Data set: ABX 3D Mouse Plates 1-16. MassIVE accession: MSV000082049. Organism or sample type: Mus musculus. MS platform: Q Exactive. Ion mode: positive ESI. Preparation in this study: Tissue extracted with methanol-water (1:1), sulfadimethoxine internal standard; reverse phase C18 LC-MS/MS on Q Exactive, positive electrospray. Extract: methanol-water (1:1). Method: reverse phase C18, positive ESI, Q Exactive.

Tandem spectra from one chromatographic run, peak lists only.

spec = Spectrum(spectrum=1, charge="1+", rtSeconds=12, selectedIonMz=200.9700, mz=np.array([84.9599,102.9704,120.9809,134.9990,153.0096,162.9940,163.9948,172.9781,190.9889,191.9897,200.9730]), i=np.array([170,51,35,198,122,261,25,69,999,102,144]))

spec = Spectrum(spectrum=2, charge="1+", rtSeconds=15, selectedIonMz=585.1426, mz=np.array([107.1094,116.0472,160.0363,169.9856,185.9597,201.9334,207.2522,485.3033,486.3061,585.1437]), i=np.array([12,12,13,20,13,53,11,124,20,999]))

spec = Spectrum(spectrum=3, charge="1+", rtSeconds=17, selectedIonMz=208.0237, mz=np.array([72.0812,147.0252,166.0022,181.9968,183.0287,184.0128,185.0139,190.0134,208.0242]), i=np.array([85,37,202,35,30,999,60,27,437]))

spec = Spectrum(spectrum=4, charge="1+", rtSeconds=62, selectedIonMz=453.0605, mz=np.array([210.0447,220.0290,238.0394,246.0080,256.0495,264.0183,265.0219,282.0289,283.0328,300.0404,453.0619]), i=np.array([41,51,177,55,138,610,20,999,39,22,341]))

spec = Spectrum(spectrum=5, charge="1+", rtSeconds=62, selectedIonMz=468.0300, mz=np.array([220.9776,234.9927,248.9710,350.0352,352.0523,377.0263,378.0303,379.0387,380.0447,396.0411,397.0461,398.0583,423.0309,424.0365]), i=np.array([148,172,183,241,165,179,999,238,255,695,218,145,142,152]))

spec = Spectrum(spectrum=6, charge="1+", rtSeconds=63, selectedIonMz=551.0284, mz=np.array([238.0390,246.0094,256.0493,264.0180,265.0220,282.0287,283.0333,361.9854,430.0186,453.0614,454.0659,471.0727]), i=np.array([63,23,73,605,22,999,31,39,21,718,60,32]))

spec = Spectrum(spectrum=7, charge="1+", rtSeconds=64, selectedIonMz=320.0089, mz=np.array([232.9770,233.1399,246.9564,248.9725,250.9881,259.1197,268.9995,274.0027,277.1300,278.1333,278.9825,302.1249,303.1274,320.0086]), i=np.array([291,88,176,115,648,226,97,147,999,315,220,644,189,386]))

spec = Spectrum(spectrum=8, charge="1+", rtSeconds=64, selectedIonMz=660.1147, mz=np.array([57.0620,256.0514,264.0182,282.0288,300.0384,453.0618,454.0634,471.0711,642.7739]), i=np.array([26,46,817,999,42,894,61,56,31]))

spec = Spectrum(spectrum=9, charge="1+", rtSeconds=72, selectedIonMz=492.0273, mz=np.array([162.0555,190.0509,223.0278,224.0101,227.0539,241.0383,246.0095,264.0179,282.0288,283.0321,302.9847,320.9944,412.0708,413.0754]), i=np.array([75,49,383,42,44,192,42,649,999,48,139,73,523,66]))

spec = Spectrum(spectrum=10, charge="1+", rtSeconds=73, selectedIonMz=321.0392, mz=np.array([210.0443,232.9772,238.0392,248.9722,250.9880,251.9921,256.0498,260.9697,264.0182,278.1322,278.9836,282.0288,283.0333,303.1284]), i=np.array([35,105,190,33,220,35,96,32,700,92,45,999,35,91]))

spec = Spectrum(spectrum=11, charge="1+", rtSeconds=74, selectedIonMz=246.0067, mz=np.array([56.9654,69.0703,86.0967,87.1001,132.1026,202.0179,210.0443,220.0287,236.0238,238.0393]), i=np.array([56,24,999,73,42,41,157,215,112,413]))

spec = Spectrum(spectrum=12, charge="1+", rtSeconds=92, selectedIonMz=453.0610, mz=np.array([238.0401,244.0321,262.9143,264.0175,282.0287,367.9933,453.0609]), i=np.array([87,56,56,668,999,61,382]))

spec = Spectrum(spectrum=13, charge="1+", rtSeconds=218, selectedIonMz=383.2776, mz=np.array([51.8933,60.0860,70.0654,72.0812,84.0811,85.0286,85.8876,86.0968,125.1571,339.3235,365.1954,383.2788]), i=np.array([28,32,80,49,66,40,31,79,38,38,41,999]))

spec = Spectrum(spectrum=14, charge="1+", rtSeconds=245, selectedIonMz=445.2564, mz=np.array([53.8943,62.0835,70.0655,72.0815,78.9193,81.0704,86.0970,88.0774,137.0603,365.0314,445.2567]), i=np.array([40,50,121,77,48,78,92,55,144,63,999]))

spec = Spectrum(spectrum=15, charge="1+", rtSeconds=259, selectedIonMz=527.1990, mz=np.array([86.0967,270.0542,315.0497,316.0569,331.0818,332.0858,393.2112,411.2213,429.2327,447.2442,527.1989]), i=np.array([61,20,80,31,999,71,70,185,135,96,104]))

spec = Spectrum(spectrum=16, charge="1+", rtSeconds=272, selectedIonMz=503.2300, mz=np.array([70.0655,82.1073,86.0966,95.0856,121.1016,299.0676,396.3989,444.1984]), i=np.array([635,468,999,847,575,598,653,797]))

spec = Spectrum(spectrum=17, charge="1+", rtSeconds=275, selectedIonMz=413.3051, mz=np.array([81.0703,95.0857,107.0856,109.1017,121.1016,133.1014,145.1016,159.1171,161.1330,185.1333,213.1643,255.2116,395.2940,413.3091]), i=np.array([188,398,171,151,145,174,234,353,169,174,205,164,308,999]))

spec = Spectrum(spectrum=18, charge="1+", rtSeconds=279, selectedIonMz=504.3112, mz=np.array([51.9075,86.0965,95.0854,104.0526,109.1013,134.1418,145.1030,148.0036,153.8247,159.1170,321.0103,504.3113]), i=np.array([23,48,49,35,38,28,35,66,31,33,35,999]))

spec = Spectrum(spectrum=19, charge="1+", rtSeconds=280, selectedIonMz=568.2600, mz=np.array([54.0367,72.0810,84.0807,86.0967,107.0106,107.9606,229.0254,345.2047,352.6832,429.2256,430.2290,488.2968,509.4118]), i=np.array([23,42,37,118,34,28,30,130,31,999,49,59,36]))

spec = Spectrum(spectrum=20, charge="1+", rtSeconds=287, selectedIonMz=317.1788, mz=np.array([56.9653,86.0968,128.9858,133.9889,146.9967,161.0136,176.1068,263.0963,277.1115,317.1787]), i=np.array([247,25,40,25,86,27,30,39,43,999]))

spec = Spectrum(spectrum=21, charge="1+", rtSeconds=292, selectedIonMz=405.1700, mz=np.array([62.9822,93.0701,95.0859,126.9440,138.9095,177.0541,279.0653,279.1926,292.3607,323.1961,324.2003,341.2073,342.2120,405.1704]), i=np.array([999,38,33,128,41,32,31,33,40,746,54,432,40,203]))

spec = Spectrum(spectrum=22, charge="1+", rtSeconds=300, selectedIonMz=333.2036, mz=np.array([55.9347,72.9377,90.9477,91.0548,203.0508,215.0522,275.0727,281.0982,283.1148,285.1277,315.1661,329.1209,331.1363,333.2041]), i=np.array([42,55,76,46,54,47,46,54,139,41,39,82,493,999]))

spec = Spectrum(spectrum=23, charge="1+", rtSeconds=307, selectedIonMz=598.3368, mz=np.array([162.0553,163.0585,180.1018,190.0501,208.0608,209.0639]), i=np.array([999,55,89,388,597,55]))

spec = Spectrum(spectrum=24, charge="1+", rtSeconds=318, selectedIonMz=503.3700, mz=np.array([109.1022,139.8893,166.0862,376.6618,503.3745]), i=np.array([80,59,120,69,999]))

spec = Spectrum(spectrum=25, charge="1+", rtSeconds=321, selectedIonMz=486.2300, mz=np.array([86.0963,131.9393,146.1270,147.1939,194.0458,201.9371,232.1032,308.9440,355.1750,427.1941,445.2042,446.2079,463.2145,486.2326]), i=np.array([49,61,51,48,48,50,52,52,59,61,999,58,221,63]))

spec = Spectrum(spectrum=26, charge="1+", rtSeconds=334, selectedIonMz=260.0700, mz=np.array([203.0397,216.0484,228.0483,245.0508,246.0551]), i=np.array([35,36,158,999,64]))

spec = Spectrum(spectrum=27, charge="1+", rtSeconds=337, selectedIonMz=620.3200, mz=np.array([56.8956,110.0711,140.0687,154.9513,184.8454,230.0429,231.0465,316.8505,370.1975,413.2675,521.3557,620.3229]), i=np.array([24,43,32,25,27,999,40,30,37,148,28,233]))

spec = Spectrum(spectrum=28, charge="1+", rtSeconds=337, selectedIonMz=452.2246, mz=np.array([58.9318,69.8897,335.1470,409.1874,411.1981,429.2097]), i=np.array([45,50,331,78,470,999]))

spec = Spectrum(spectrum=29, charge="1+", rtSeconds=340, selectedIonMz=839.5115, mz=np.array([357.2806,408.1747,409.1828,410.1914,411.1987,412.2027,425.1794,426.1868,427.1925,428.2016,429.2093,430.2115,446.2128,447.2192]), i=np.array([31,76,208,161,999,122,32,55,176,193,891,96,37,99]))

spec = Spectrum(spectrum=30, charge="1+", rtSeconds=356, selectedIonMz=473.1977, mz=np.array([80.9482,83.0549,154.9418,172.9527,190.9631,210.9681,228.9786,260.1105,309.0566,319.1953,337.2052,431.2466,455.1861,473.1982]), i=np.array([31,32,72,292,55,76,256,38,36,211,213,45,250,999]))

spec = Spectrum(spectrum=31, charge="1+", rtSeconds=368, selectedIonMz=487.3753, mz=np.array([177.0552,285.0796,337.7830,487.3760]), i=np.array([192,44,41,999]))

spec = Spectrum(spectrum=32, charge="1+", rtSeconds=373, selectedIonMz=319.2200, mz=np.array([104.1068,196.9897,301.2133]), i=np.array([154,180,999]))

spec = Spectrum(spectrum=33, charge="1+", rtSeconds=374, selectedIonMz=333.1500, mz=np.array([55.9349,90.9480,95.0855,111.0445,123.0443,149.0594,183.9816,275.0730,281.0986,283.1151,285.1296,329.1193,331.1357,333.1509]), i=np.array([72,29,39,29,999,39,30,38,84,133,31,94,301,458]))

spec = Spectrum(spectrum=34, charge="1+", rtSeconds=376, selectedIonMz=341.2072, mz=np.array([55.9850,62.9822,89.0177,159.8432,303.9037,323.1962,341.2079]), i=np.array([44,102,49,44,54,317,999]))

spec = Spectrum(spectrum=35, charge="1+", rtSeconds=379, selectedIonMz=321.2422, mz=np.array([54.9608,64.9456,69.0706,95.0862,119.0854,123.0804,135.1175,179.1435,180.1466,265.1809,321.2409]), i=np.array([34,41,47,44,41,138,45,699,36,170,999]))

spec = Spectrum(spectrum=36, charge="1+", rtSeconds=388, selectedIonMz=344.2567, mz=np.array([73.0412,123.0687,142.0710,209.2569,344.2575]), i=np.array([16,18,18,17,999]))

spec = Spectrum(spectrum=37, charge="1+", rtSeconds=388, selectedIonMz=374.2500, mz=np.array([76.0648,83.0860,137.9960,151.0759,166.1036,189.0920,191.1070,325.9838,333.1747,351.1855,355.2643,355.7299,369.1956,370.1967]), i=np.array([42,49,50,299,44,97,318,51,360,999,68,55,262,54]))

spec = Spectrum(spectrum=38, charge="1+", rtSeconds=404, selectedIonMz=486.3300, mz=np.array([123.0440,139.9723,254.9948,275.1967,337.2720,380.4128,486.3326]), i=np.array([458,44,50,52,618,61,999]))

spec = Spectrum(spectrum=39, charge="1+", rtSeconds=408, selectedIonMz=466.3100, mz=np.array([126.0654,193.1195,194.1278,313.2733,317.2454,318.2497,406.2858,466.3060]), i=np.array([15,24,27,25,635,71,14,999]))

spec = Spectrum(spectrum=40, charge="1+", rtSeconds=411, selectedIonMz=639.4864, mz=np.array([59.0497,75.0480,83.8728,176.2079,194.0995,321.2082,339.2218,340.2249,357.2319,375.2413,380.2480,533.2776,639.4839]), i=np.array([48,30,39,35,41,359,999,92,738,57,55,42,160]))

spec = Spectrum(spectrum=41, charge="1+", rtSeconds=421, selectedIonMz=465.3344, mz=np.array([175.1492,294.3157,315.2294,317.2455]), i=np.array([154,760,362,999]))

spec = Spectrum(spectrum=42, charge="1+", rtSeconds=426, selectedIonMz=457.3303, mz=np.array([91.9263,115.0368,262.0773,321.2764,322.2802,366.0454,457.3288]), i=np.array([30,49,28,411,139,26,999]))

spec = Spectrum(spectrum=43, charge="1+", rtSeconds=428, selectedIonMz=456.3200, mz=np.array([95.0857,115.0369,147.9267,155.0111,158.0333,199.0733,201.8222,260.8998,321.2766,322.2798,361.7577,401.7430,456.3224]), i=np.array([14,135,11,18,13,16,12,12,442,55,14,14,999]))

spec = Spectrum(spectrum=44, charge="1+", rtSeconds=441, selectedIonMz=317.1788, mz=np.array([56.9654,63.0559,70.9253,74.9644,98.9845,137.0589,140.8892,146.9967,183.0521,279.1271,317.1787]), i=np.array([82,5,6,7,8,8,7,10,7,8,999]))

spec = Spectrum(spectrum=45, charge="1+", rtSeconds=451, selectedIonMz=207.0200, mz=np.array([113.9636,115.9643,116.9719,133.9748,156.9906,165.9915,184.0017]), i=np.array([28,999,58,440,51,73,121]))

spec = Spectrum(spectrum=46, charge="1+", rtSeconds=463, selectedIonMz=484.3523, mz=np.array([115.0364,186.0652,270.3121,321.2451,321.2769,322.2800,484.3531]), i=np.array([17,12,10,17,512,55,999]))

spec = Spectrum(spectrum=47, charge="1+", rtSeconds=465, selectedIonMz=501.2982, mz=np.array([78.9066,95.0856,122.9053,225.0506,501.2960]), i=np.array([100,141,95,102,999]))

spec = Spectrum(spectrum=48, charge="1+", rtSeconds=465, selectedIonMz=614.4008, mz=np.array([55.9350,72.9375,90.9479,151.9767,165.9716,183.9819,263.0734,275.0737,277.0896,278.0964,295.0999,332.1432,334.1595,335.1634]), i=np.array([130,70,102,73,63,80,63,157,182,128,125,162,999,148]))

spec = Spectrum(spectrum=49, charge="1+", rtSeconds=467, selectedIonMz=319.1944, mz=np.array([56.9653,95.0858,117.0897,123.0438,310.1624,316.6951,319.1947]), i=np.array([155,11,9,38,10,9,999]))

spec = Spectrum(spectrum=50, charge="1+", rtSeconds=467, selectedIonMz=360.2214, mz=np.array([56.9653,319.1948,320.1970,337.2052,338.2083,360.2209]), i=np.array([23,703,74,999,114,25]))

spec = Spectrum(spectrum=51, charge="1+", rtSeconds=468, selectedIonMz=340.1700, mz=np.array([132.9957,159.0113,169.0324,171.0115,172.9913,173.0277,176.9855,187.0067,191.0014,192.0039,203.0014,205.0169,227.0385,241.0532]), i=np.array([144,165,159,215,187,150,479,296,999,190,146,350,352,219]))

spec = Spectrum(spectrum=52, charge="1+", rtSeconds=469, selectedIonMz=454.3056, mz=np.array([55.8946,115.0365,158.0343,160.0501,165.0912,199.0730,214.0927,236.9026,317.2453,319.2612,320.2646,337.2062,360.9108,454.3062]), i=np.array([6,26,91,11,28,11,6,6,7,169,12,11,7,999]))

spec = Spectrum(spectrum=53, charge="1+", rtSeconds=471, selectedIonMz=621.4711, mz=np.array([59.0496,241.0001,337.2361,530.0201,621.4758]), i=np.array([61,86,618,100,999]))

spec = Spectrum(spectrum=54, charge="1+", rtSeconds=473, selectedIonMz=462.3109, mz=np.array([97.0949,107.0862,126.0216,218.2385,280.8538,299.2342,300.2379,305.1470,337.2519,417.6895,462.3145]), i=np.array([41,51,62,40,37,434,45,40,64,43,999]))

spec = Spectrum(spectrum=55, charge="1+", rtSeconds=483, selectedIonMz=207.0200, mz=np.array([115.9643,116.9723,133.9750,156.9911,165.1135,165.9914,184.0020]), i=np.array([999,64,513,35,20,95,162]))

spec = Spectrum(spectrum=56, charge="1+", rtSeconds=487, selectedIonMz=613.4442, mz=np.array([56.9819,117.0913,315.1917,343.2245,409.9607,543.8503,613.4428]), i=np.array([52,76,397,279,64,85,999]))

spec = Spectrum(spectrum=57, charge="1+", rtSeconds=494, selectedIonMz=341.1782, mz=np.array([132.9962,144.9961,155.0174,159.0118,172.9911,173.0266,176.9855,187.0069,189.0063,191.0012,192.0042,201.0223,205.0173,219.0329]), i=np.array([276,120,86,109,77,93,465,355,221,999,96,368,430,73]))

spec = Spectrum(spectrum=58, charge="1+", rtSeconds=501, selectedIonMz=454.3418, mz=np.array([172.0498,213.0896,234.2526,305.2818,454.3426]), i=np.array([165,12,6,113,999]))

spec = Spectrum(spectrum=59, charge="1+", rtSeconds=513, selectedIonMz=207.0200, mz=np.array([113.9639,115.9643,116.9728,131.9745,133.9748,156.9910,165.9910,184.0017]), i=np.array([46,999,55,35,503,49,54,113]))

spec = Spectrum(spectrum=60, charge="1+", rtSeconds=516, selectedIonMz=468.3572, mz=np.array([88.0781,155.0108,186.0651,305.2809,463.7094,468.3580]), i=np.array([9,16,134,109,13,999]))
